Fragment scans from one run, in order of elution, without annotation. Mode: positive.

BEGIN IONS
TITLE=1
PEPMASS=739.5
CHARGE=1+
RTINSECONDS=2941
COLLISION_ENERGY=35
597.5 152
598.4 999
END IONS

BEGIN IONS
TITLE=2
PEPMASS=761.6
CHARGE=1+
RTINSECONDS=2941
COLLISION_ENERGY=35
349.4 130
366.1 148
474.3 125
478.1 136
497.1 138
503.6 144
504.4 361
511.4 195
576.5 123
620.1 271
622.7 204
655.2 150
718.1 999
743.8 270
END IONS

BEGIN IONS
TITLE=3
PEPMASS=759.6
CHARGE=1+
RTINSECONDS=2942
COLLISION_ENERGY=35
266.9 30
274.2 64
422.3 23
443.3 25
469.1 27
478.4 148
479.1 84
496.3 787
497.3 165
502.3 999
503.5 141
520.2 79
575.7 120
739.9 36
END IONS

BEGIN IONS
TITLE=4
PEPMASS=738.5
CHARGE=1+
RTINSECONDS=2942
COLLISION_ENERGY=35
597.3 999
END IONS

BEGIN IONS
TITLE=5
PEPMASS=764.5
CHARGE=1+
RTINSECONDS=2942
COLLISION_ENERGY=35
311.5 36
467.6 42
478.7 38
502.3 100
553.9 36
567.5 162
585.4 655
595.4 999
623.4 152
624.4 33
705.5 38
729.3 46
745.3 34
746.4 50
END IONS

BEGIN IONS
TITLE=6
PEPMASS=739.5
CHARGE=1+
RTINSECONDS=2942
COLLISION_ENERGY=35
597.6 245
598.4 999
END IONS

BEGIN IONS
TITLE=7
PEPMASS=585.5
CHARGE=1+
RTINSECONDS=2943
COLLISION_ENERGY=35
323.3 51
341.3 46
423.3 50
461.4 86
475.4 148
487.4 80
489.4 67
493.4 442
501.4 55
503.3 55
511.3 272
515.4 84
549.4 65
567.4 999
END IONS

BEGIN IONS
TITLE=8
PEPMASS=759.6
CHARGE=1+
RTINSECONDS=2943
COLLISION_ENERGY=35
323.1 57
447.1 55
478.4 999
491.3 156
496.3 715
497.7 42
502.3 699
503.5 547
520.5 101
521.5 122
575.5 104
576.8 69
END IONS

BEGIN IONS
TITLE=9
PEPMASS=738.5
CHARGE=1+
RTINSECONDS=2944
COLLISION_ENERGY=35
597.3 999
END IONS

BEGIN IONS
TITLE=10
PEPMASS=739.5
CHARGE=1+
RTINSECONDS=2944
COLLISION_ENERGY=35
597.5 188
598.4 999
END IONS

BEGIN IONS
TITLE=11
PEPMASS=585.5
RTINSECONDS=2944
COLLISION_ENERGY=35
309.3 74
337.3 85
383.4 77
395.2 85
461.3 65
473.3 68
475.4 259
493.3 702
501.4 82
511.4 225
515.3 86
529.4 92
549.5 95
567.4 999
END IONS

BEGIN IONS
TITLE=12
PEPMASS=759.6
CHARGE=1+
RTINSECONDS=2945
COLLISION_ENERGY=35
282.1 52
345.2 176
423.0 248
433.0 127
478.4 976
479.5 653
496.2 704
497.2 431
502.5 999
503.4 271
511.2 115
521.4 126
575.8 303
741.0 71
END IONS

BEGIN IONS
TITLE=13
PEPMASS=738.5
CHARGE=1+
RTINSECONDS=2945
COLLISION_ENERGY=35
597.4 999
END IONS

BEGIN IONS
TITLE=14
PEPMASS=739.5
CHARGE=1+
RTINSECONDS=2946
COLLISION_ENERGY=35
597.4 964
598.4 999
END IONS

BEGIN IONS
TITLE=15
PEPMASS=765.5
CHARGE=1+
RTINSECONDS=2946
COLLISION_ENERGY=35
315.1 81
411.0 68
487.5 79
502.5 108
503.3 79
553.2 87
568.6 172
585.6 374
586.5 840
595.4 128
596.4 999
624.5 140
637.0 215
730.4 118
END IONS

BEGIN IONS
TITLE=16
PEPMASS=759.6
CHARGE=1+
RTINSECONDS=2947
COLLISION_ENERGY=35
478.2 833
479.5 196
496.2 795
497.4 26
498.4 74
502.3 999
503.2 165
506.1 165
515.3 37
520.9 374
575.5 133
633.2 61
654.7 63
698.4 145
END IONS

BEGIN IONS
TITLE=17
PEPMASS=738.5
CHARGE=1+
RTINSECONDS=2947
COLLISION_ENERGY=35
597.4 999
END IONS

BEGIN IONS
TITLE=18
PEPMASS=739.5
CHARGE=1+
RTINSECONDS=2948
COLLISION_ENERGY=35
597.5 379
598.4 999
END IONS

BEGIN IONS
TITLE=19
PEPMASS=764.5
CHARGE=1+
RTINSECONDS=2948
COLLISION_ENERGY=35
335.4 49
469.2 45
478.3 77
487.4 50
497.2 64
499.0 59
502.7 71
567.3 142
581.1 76
585.4 623
595.4 999
623.3 183
729.5 77
747.4 57
END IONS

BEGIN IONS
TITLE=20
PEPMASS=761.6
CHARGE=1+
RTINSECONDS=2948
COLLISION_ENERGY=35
266.2 301
397.5 592
417.0 415
440.2 251
479.1 186
505.4 756
599.8 272
620.6 893
687.4 387
717.9 999
719.6 246
730.1 356
733.6 199
743.4 543
END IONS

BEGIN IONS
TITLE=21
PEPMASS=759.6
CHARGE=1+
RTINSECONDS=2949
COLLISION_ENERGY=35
289.4 29
295.4 43
444.2 78
469.1 65
478.4 672
479.2 404
496.3 747
497.7 47
502.4 999
503.4 217
520.0 158
521.5 103
589.5 31
603.5 35
END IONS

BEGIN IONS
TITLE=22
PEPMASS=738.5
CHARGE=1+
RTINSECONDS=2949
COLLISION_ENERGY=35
597.4 999
END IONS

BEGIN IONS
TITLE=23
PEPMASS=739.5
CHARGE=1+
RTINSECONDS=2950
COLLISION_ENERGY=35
597.6 143
598.4 999
END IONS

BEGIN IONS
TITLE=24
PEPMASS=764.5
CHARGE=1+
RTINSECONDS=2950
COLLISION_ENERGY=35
343.4 59
443.3 68
469.1 67
485.3 57
493.5 75
502.3 160
511.3 58
567.4 114
585.4 942
595.4 999
623.4 115
636.4 68
729.2 145
746.2 88
END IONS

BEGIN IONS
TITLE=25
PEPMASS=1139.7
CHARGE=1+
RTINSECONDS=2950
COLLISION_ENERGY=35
1010.5 44
1053.5 29
1081.5 999
1111.6 24
1121.6 390
END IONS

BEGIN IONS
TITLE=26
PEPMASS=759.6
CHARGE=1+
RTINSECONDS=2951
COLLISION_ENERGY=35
259.3 61
327.3 27
367.4 57
470.4 91
478.4 671
479.6 28
496.2 756
497.5 175
502.3 999
503.4 422
520.2 437
575.5 45
576.6 128
741.2 149
END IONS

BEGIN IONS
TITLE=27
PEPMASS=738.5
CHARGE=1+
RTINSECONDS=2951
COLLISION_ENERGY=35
597.4 999
END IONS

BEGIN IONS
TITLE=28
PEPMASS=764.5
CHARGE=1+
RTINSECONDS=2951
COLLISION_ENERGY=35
231.2 51
307.2 40
335.2 47
502.4 145
503.5 80
521.4 56
553.6 56
585.3 480
587.5 70
595.4 999
623.3 200
665.5 54
729.4 60
746.5 102
END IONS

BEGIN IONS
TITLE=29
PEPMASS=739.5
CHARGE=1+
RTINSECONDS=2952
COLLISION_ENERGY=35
597.5 346
598.4 999
END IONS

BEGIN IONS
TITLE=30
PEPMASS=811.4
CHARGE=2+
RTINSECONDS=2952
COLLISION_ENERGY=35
666.2 149
680.2 497
680.9 208
722.8 152
728.1 72
736.4 275
737.0 999
788.6 169
793.7 96
1066.5 69
1164.7 103
1165.5 169
1166.5 60
1221.9 72
END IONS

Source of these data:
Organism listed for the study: Spinacia oleracea
MS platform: LTQ-FT (Thermo Fisher Scientific)
Run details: organism: Spinacia oleracea; cultivar: Kanaji; tissue: leaf
Data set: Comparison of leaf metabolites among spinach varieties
